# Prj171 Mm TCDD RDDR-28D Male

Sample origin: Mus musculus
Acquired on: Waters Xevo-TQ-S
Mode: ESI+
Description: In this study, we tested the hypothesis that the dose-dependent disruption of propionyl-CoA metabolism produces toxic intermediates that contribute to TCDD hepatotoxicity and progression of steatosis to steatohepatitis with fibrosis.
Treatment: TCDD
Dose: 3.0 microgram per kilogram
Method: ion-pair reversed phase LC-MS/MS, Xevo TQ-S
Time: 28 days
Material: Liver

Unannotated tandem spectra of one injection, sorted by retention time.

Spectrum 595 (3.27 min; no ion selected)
#1 pic 150.1000 / 35
#2 pic 194.0000 / 100

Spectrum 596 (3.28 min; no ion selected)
#1 pic 150.1000 / 26
#2 pic 194.0000 / 100

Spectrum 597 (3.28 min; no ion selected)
#1 pic 150.1000 / 33
#2 pic 194.0000 / 100
#3 pic 208.0000 / 6

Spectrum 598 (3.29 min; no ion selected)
#1 pic 150.1000 / 27
#2 pic 194.0000 / 100
#3 pic 208.0000 / 4

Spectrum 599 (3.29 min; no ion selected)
#1 pic 150.1000 / 34
#2 pic 194.0000 / 100

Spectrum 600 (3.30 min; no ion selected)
#1 pic 150.1000 / 31
#2 pic 194.0000 / 100

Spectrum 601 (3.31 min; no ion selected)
#1 pic 150.1000 / 36
#2 pic 194.0000 / 100
#3 pic 208.0000 / 2

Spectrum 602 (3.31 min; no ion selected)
#1 pic 150.1000 / 30
#2 pic 194.0000 / 100
#3 pic 208.0000 / 4

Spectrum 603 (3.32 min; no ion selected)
#1 pic 150.1000 / 37
#2 pic 194.0000 / 100
#3 pic 208.0000 / 4

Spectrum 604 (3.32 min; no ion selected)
#1 pic 150.1000 / 50
#2 pic 156.1000 / 6
#3 pic 194.0000 / 100
#4 pic 208.0000 / 4

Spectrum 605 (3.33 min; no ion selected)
#1 pic 150.1000 / 24
#2 pic 156.1000 / 6
#3 pic 194.0000 / 100

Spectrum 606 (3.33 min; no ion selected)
#1 pic 150.1000 / 31
#2 pic 156.1000 / 7
#3 pic 194.0000 / 100
#4 pic 208.0000 / 3
